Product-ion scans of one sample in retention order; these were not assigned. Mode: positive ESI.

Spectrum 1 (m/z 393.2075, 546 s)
98.1085:32 128.9602:18 151.1416:19 158.9623:23 162.9085:2 226.9443:20 258.0573:9 311.1458:16 322.2990:4 345.2388:19 364.1053:12 391.2134:14 393.2074:100

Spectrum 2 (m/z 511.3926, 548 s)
216.9211:8 234.1124:8 280.1832:7 287.1857:7 295.2518:7 373.1354:6 406.3242:7 430.3302:6 441.2994:8 442.3195:10 444.3183:7 462.9088:7 469.3659:13 471.3828:6 508.3604:6 508.5509:7 508.5982:7 509.2357:6 509.3211:7 509.3684:10 509.3864:8 511.3979:100

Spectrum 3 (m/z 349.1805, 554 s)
93.0675:4 151.1469:3 195.9615:4 240.9000:2 268.2664:3 270.9690:4 304.2970:3 305.2525:3 321.3181:2 345.9650:2 347.2173:5 349.1836:100

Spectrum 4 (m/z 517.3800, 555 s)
158.9645:21 226.9569:27 227.9505:17 228.9672:17 233.1130:54 234.1189:22 234.8896:18 237.0725:16 242.9275:19 243.9500:24 263.1666:21 268.3056:23 313.0172:17 337.1486:18 379.9208:17 381.2980:17 486.3337:18 514.5406:47 515.3578:84 515.4480:18 515.5476:30 517.3859:100

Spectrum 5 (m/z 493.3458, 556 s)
99.1164:17 167.1063:16 184.8858:17 226.9527:27 242.8430:29 258.9020:14 280.3023:12 289.8995:14 327.2492:44 328.2548:23 370.1340:14 423.1711:12 427.1558:14 427.2997:12 447.3931:23 450.3109:14 451.3463:17 455.3136:64 476.4115:12 491.2913:12 491.3862:14 493.3510:100

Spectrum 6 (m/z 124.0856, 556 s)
82.9551:8 105.9513:16 124.0870:100

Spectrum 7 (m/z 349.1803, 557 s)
125.1285:5 140.1474:6 147.1190:5 185.8474:2 221.2267:5 223.1253:5 238.7506:6 249.2422:2 285.1071:4 305.2719:7 321.3278:6 322.3305:6 345.3565:2 345.3898:2 347.1563:7 347.2157:5 349.1815:100

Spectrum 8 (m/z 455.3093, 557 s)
99.0925:15 171.0056:10 184.8855:25 189.1339:14 202.1292:13 254.0886:9 316.1538:10 319.1156:10 337.2310:12 368.3856:12 387.9914:10 398.3383:14 419.2776:15 420.7950:12 430.8940:13 434.9480:13 452.5175:15 453.3083:22 453.3538:11 453.5194:32 453.8012:15 455.3113:100

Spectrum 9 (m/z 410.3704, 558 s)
94.0644:23 128.1095:23 135.1116:20 177.1582:27 182.1895:18 216.9116:22 221.2244:20 276.9304:19 316.2888:30 331.3185:22 333.3104:20 336.3257:28 338.3330:28 348.3298:23 349.3345:22 350.3258:27 351.3523:22 358.3275:22 376.3232:38 377.3210:29 408.3519:31 410.3711:100

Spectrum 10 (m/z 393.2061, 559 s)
90.9766:13 158.9597:4 175.1111:10 181.0897:4 222.1249:12 226.9463:8 265.9724:8 266.9730:7 279.0175:4 285.1781:12 303.1445:4 323.1820:9 330.9238:6 353.1415:10 367.1686:6 375.1784:6 375.6527:4 375.8186:4 391.1935:6 393.2073:100

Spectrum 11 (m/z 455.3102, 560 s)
158.9650:31 184.8833:36 190.1321:41 195.0984:31 200.9460:48 226.9595:34 238.2227:29 270.3170:69 271.3192:31 315.1577:32 329.2357:53 329.2719:27 387.1776:34 398.2999:27 414.2773:29 435.3936:41 450.6875:17 452.1168:41 452.5194:96 453.1669:49 453.3557:100 453.5264:65

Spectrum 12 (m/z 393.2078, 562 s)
129.9835:12 158.9745:6 191.0711:8 216.9170:10 226.9497:7 255.9318:8 295.9449:7 309.9806:6 325.0373:9 391.2281:7 391.3069:10 393.2063:100

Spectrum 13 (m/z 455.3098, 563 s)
143.0053:21 177.0436:15 184.8769:17 200.9505:14 215.2461:19 241.2196:16 286.8397:13 298.3520:17 317.1659:15 320.8485:15 322.1332:10 327.8775:16 410.3671:9 414.2547:16 414.3803:15 452.5230:20 453.3579:41 453.3973:10 453.5123:40 453.7958:18 455.3076:100

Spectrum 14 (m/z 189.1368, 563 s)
131.0359:5 147.9429:10 148.9323:8 149.0464:6 149.1159:40 150.1272:12 165.9370:12 173.0989:11 189.1374:100

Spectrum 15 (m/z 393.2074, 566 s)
129.9816:12 149.0229:15 216.9147:10 218.9092:13 222.1756:10 226.9542:11 255.9262:9 324.1168:13 325.2715:10 326.9895:14 327.0471:12 391.2214:9 393.2096:100

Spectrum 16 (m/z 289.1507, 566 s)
106.0806:89 234.0966:100 251.1284:70 267.0643:65

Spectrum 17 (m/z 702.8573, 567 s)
111.0804:17 197.9693:16 226.9512:100 264.2714:18 283.7753:18 298.8598:21 362.9230:52 430.9099:38 431.9120:25 432.9281:17 433.3154:18 548.3723:23 561.3344:17 583.9076:20 669.4792:23 669.9651:33 670.4547:20 670.9751:24 680.7773:20 698.9051:18 699.4313:16 699.5273:17

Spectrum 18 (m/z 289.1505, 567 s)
231.1160:43 233.0929:29 266.2194:30 267.0579:36 287.3234:20 289.1525:100

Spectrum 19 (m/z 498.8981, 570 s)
90.9747:18 147.9536:10 158.9635:26 159.9638:11 184.8862:9 207.9436:9 226.2198:10 226.9515:100 226.9867:7 227.9547:13 228.9550:8 229.7356:8 233.1023:8 294.9423:9 353.0901:10 362.3384:7 362.9327:16 364.1136:7 386.8922:7 430.9062:8 455.3051:8 457.3346:8

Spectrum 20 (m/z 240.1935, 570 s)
95.0807:13 97.0941:12 128.1075:10 129.1074:12 181.1623:24 222.1908:13 223.1976:7 223.2243:11 240.1955:100

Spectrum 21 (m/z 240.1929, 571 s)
125.0914:10 152.1102:19 173.7923:4 181.1631:13 182.1687:18 222.1170:10 234.8807:2 240.1968:100

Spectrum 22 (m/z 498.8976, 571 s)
90.9742:34 158.9629:78 159.9758:20 171.1212:16 223.0315:15 226.9506:100 252.8764:13 294.9307:14 331.3344:16 354.2135:19 362.9250:36 363.9281:13 364.9426:13 373.3088:16 429.3073:15 431.9216:15 436.2132:16 455.2973:16 456.3256:18 495.7809:14 496.3365:14 497.3640:14

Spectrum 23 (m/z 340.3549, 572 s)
109.0948:12 135.1190:15 172.9799:11 191.1714:11 234.2192:6 295.1290:6 300.9390:7 315.0701:11 321.3005:11 322.2502:7 338.3286:7 340.3556:100

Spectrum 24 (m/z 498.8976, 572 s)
90.9757:11 129.9865:14 158.9646:41 159.9757:15 226.9510:100 227.9956:12 259.2008:10 262.8730:10 294.9406:17 355.0379:10 360.3149:9 362.2366:16 362.9316:15 363.1956:9 364.1331:11 388.8524:12 430.9218:10 434.9046:11 461.3773:12 496.3212:20 496.8004:11 497.3746:12

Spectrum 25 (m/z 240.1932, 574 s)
90.9748:9 123.1112:7 125.0979:21 128.1074:9 130.0770:4 135.0030:7 153.1608:9 181.1546:9 198.1430:6 198.2131:9 210.1273:9 223.1319:10 240.1966:100

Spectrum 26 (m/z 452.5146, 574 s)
129.9817:5 178.0523:4 190.9040:4 214.2528:4 229.2711:5 242.2761:3 256.2958:4 270.3114:8 284.3355:4 296.2199:5 298.3448:4 314.1761:4 325.1246:5 355.2396:3 358.4427:3 360.3217:3 371.1652:6 387.2363:3 413.2645:4 441.4109:3 450.3672:4 452.5179:100

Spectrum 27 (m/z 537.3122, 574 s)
158.9612:10 200.9432:9 226.9565:7 242.9240:10 244.1974:7 265.9645:8 329.1661:8 330.1644:10 336.9324:9 375.0287:7 401.9424:7 423.3517:7 439.3185:8 462.0905:6 469.3309:100 470.3307:32 471.2610:9 471.3266:15 502.7703:7 534.3371:7 535.3737:18 535.4112:8

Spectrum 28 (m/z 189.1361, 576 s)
80.9427:8 106.9001:10 147.9340:13 149.1192:21 174.1330:5 181.1060:11 189.1359:100

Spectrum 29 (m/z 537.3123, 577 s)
129.9951:9 158.9622:11 169.1216:8 173.0786:12 197.9792:8 200.9505:14 252.2585:8 265.9668:13 331.0215:10 333.9355:10 336.9208:10 401.9218:10 404.9439:9 469.3265:100 470.3219:26 471.3157:10 471.3428:8 474.1117:9 521.4188:9 526.7540:12 534.8286:11 535.2728:9

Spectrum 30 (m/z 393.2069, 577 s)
90.9772:15 129.9928:11 150.1254:14 158.9697:12 226.9552:12 258.9563:6 265.9626:10 295.3329:6 305.1263:8 325.2137:12 326.2303:8 329.3182:10 332.3372:4 353.1265:10 361.1754:9 393.2048:100

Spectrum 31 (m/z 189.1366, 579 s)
90.9784:16 106.8978:8 147.9313:10 149.1149:3 149.9326:8 189.1351:100

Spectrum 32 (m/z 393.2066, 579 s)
135.1322:15 158.9620:30 189.0491:15 226.9488:14 255.9320:18 288.1430:10 347.1786:11 391.1970:9 393.2093:100

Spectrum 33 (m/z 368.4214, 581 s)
150.1206:7 167.0086:12 243.9361:10 281.7905:9 294.2738:6 302.1994:7 302.2444:10 320.8572:11 326.3420:10 329.2354:10 366.1438:10 366.3723:14 366.4066:13 366.8982:8 368.4250:100

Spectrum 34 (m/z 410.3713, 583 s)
109.1011:26 123.1181:27 124.1195:30 147.0305:27 163.1408:59 171.1524:36 173.1265:27 223.1950:28 226.9503:34 238.2448:33 255.2175:30 262.2023:33 302.2385:33 338.3346:45 342.8737:27 348.3289:100 365.3989:31 366.3697:27 371.1661:50 375.3882:31 376.3141:46 377.3280:39

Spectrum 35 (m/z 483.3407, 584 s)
158.8023:12 158.9629:17 172.1067:9 226.9524:34 281.7347:8 281.8817:4 328.2622:14 329.1686:14 334.3990:21 344.9960:20 420.8994:18 435.0583:21 441.2949:11 442.3115:10 443.3181:21 463.3975:11 480.5534:20 481.2703:41 481.3049:18 481.5618:7 483.3479:100

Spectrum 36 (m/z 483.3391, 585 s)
90.9786:21 158.9575:16 170.9073:2 171.0010:15 337.1334:17 350.1899:9 357.1478:16 362.9180:13 439.1225:11 443.3909:13 446.3461:13 463.3963:8 470.8118:13 481.2607:24 481.3073:21 481.3379:13 481.3859:6 483.3438:100

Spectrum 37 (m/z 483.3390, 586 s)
129.9817:7 158.9700:10 171.0036:15 200.9517:13 223.0904:12 226.9608:12 263.8704:13 317.2067:14 329.1657:14 414.1680:8 423.2290:9 431.9122:9 441.2897:13 442.2978:13 443.2988:15 444.6869:8 451.3934:12 476.7945:7 480.5523:10 481.2597:30 481.2986:10 483.3403:100

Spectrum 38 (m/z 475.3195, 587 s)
90.9710:6 172.0070:10 200.9503:12 205.0890:12 226.9536:9 236.1476:12 271.9818:16 301.1765:9 338.1098:15 360.3205:14 361.3349:8 397.3115:10 406.3390:13 408.1871:11 433.3487:10 468.9611:3 471.7840:6 473.3397:26 475.3241:100

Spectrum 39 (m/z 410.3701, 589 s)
97.1018:12 114.0875:11 121.0957:13 164.1354:11 179.1454:10 193.1932:12 216.9207:9 218.9195:10 226.2135:11 226.9475:10 240.2358:11 306.2263:10 320.2587:11 322.3279:12 333.3064:13 338.3322:18 348.3234:13 350.3297:10 359.9401:12 376.3189:66 393.3403:13 410.3718:100

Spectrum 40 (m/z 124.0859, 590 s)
82.9461:14 100.9478:12 105.9523:9 106.9063:12 121.9655:10 124.0855:100

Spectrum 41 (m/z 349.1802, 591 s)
97.1105:7 110.0987:6 198.1764:4 205.1942:4 207.2177:3 224.2032:6 224.2509:1 227.0462:4 231.1097:4 262.8527:4 303.3109:4 318.2173:4 321.3088:8 321.3492:1 322.3454:5 329.0837:3 345.1833:3 347.1652:4 347.3943:4 349.1846:100

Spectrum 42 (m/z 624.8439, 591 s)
90.9747:29 216.9155:57 217.1169:28 218.9186:30 226.9518:100 287.1612:38 321.3158:28 336.9320:34 346.7863:33 352.8970:71 362.9298:29 374.8240:32 421.9004:29 488.8809:41 502.8826:36 555.7977:36 556.8596:47 557.1686:32 609.1434:32 621.4506:40 621.8376:38 622.4614:39

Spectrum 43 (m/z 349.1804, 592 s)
97.0981:7 121.0969:6 135.1120:4 136.1125:7 138.1385:6 139.1133:6 183.2123:2 214.1337:6 230.0556:4 232.0553:2 233.0508:3 249.2119:6 281.9382:4 304.2569:6 321.3120:6 322.3463:7 323.7091:5 349.1842:100

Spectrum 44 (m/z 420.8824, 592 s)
80.9483:62 90.9789:44 158.9595:51 184.8944:59 216.0484:53 216.9207:64 218.9152:100 226.9496:97 330.8922:37 334.3186:50 349.3753:41 351.2415:46 352.8956:59 353.0940:46 354.2768:40 377.3260:37 379.3817:54 393.3549:51 418.4486:43 419.2266:39 419.2657:41 419.3488:56

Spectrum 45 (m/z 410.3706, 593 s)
97.1019:10 119.0859:11 123.1113:10 135.1165:11 165.1643:12 204.1895:13 238.2178:11 264.1844:13 265.2465:11 282.1486:13 321.3214:16 333.3103:25 338.3443:15 339.3335:16 348.3362:16 367.3773:14 376.3180:41 377.3167:33 378.3227:16 393.3409:16 408.3498:11 410.3720:100

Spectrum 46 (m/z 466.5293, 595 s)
90.9767:9 111.0951:6 158.9615:19 200.9799:4 212.2329:4 214.2528:5 226.9506:26 268.3051:4 270.3105:5 294.9348:6 298.3460:5 350.3426:4 363.9501:4 366.1593:4 394.8991:5 400.1171:4 425.3730:4 430.9131:8 439.1933:6 442.3313:5 464.3822:5 466.5332:100

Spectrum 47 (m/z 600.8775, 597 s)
90.9761:32 154.0897:15 158.9665:40 194.9343:15 220.9433:16 226.9498:100 232.8924:14 241.0725:17 267.1197:13 288.9250:16 322.2242:14 362.9310:29 424.8928:14 434.8828:16 444.8835:14 498.8983:31 557.6578:14 564.9001:21 566.8857:21 586.8401:15 591.4873:17 599.1548:23

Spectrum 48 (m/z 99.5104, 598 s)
78.9971:48 79.0148:90 79.9926:40 82.0221:43 87.9998:100 88.0203:36 88.9977:43 91.0238:51 97.0094:31 97.0308:53 97.9505:12 98.0057:39

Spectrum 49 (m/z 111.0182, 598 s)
78.9993:19 79.0161:29 82.0167:16 88.0025:18 88.0218:38 88.9996:17 91.0258:18 92.0024:20 97.0089:58 97.0214:19 98.0069:50 100.0112:100 101.0062:17 106.0125:18 107.0124:18 109.0174:18

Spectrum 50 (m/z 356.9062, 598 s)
90.9756:21 137.9646:19 158.9292:16 203.8984:22 212.0522:17 220.9306:26 223.2261:21 226.9525:20 238.9502:22 243.8824:23 248.8963:17 251.8850:16 271.9150:15 274.8932:14 285.9845:17 288.9184:100 289.9281:14 315.2340:21 319.8897:24 328.2347:17 328.8877:17 355.3132:17

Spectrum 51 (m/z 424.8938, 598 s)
90.9782:33 136.0706:31 204.9399:31 214.9144:85 215.9272:27 220.9338:100 232.9202:30 250.9343:30 274.8899:28 288.9183:86 289.9223:28 290.9262:32 306.8940:30 323.1667:30 350.3373:28 378.3373:28 380.8827:28 380.9082:31 382.2806:29 394.3518:28 394.9132:35 422.3691:40

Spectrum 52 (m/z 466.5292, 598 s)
90.9752:15 113.1303:14 214.2431:15 220.9394:13 262.9325:12 268.2941:14 270.3144:12 282.9165:14 288.9230:12 296.3282:15 298.3412:25 332.9461:14 362.8936:15 376.3154:15 380.9121:12 403.9502:13 418.8289:13 420.8230:12 424.8664:13 435.3044:12 464.5217:12 466.5281:100

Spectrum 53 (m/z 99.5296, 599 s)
74.9414:39 78.9990:49 79.0140:38 79.9963:33 80.9407:35 82.0114:30 84.9922:42 87.0002:30 88.0022:77 88.0207:100 88.0821:16 88.9996:37 92.9442:33 94.9407:21 96.0064:32 97.0108:29 97.0270:70 98.0047:30

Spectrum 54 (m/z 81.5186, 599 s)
79.0161:100 79.1795:3 79.5146:10 81.5183:16

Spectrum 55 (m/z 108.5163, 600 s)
77.0162:43 80.9372:10 86.0035:46 86.0191:48 87.0020:90 88.9979:13 95.0289:83 96.0064:54 97.9369:28 98.0114:100 98.8865:11 98.9677:17 102.1409:16

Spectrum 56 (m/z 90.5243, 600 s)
75.0052:6 79.0156:65 79.0362:7 80.0319:4 80.9068:3 82.0191:4 84.0353:4 87.0037:5 88.0215:100 89.0036:4 89.0204:5

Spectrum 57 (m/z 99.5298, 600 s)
77.9975:49 79.0145:38 82.0115:47 82.9949:19 83.9970:26 87.0025:47 88.0018:46 88.0200:100 90.0053:18 91.0202:17 96.0066:47 97.0068:41 97.0258:66

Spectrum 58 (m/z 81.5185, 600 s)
79.0166:100

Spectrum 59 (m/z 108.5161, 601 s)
77.0477:25 77.9979:24 80.9372:18 80.9999:5 86.0108:33 87.0016:100 88.0019:21 88.9360:9 88.9641:22 89.0068:28 89.8826:5 90.9471:22 94.8555:27 95.0114:40 95.0273:28 96.0075:25 98.0134:75 98.0610:6 98.1064:15 99.0569:9 105.0090:6

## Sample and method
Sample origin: Homo sapiens
Acquired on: maXis
Extract: ethanol-water (1:1)
Material: hand skin swab
Method: maXis Impact, ESI positive
Time: 4 months after first collection (Time2)
Dataset: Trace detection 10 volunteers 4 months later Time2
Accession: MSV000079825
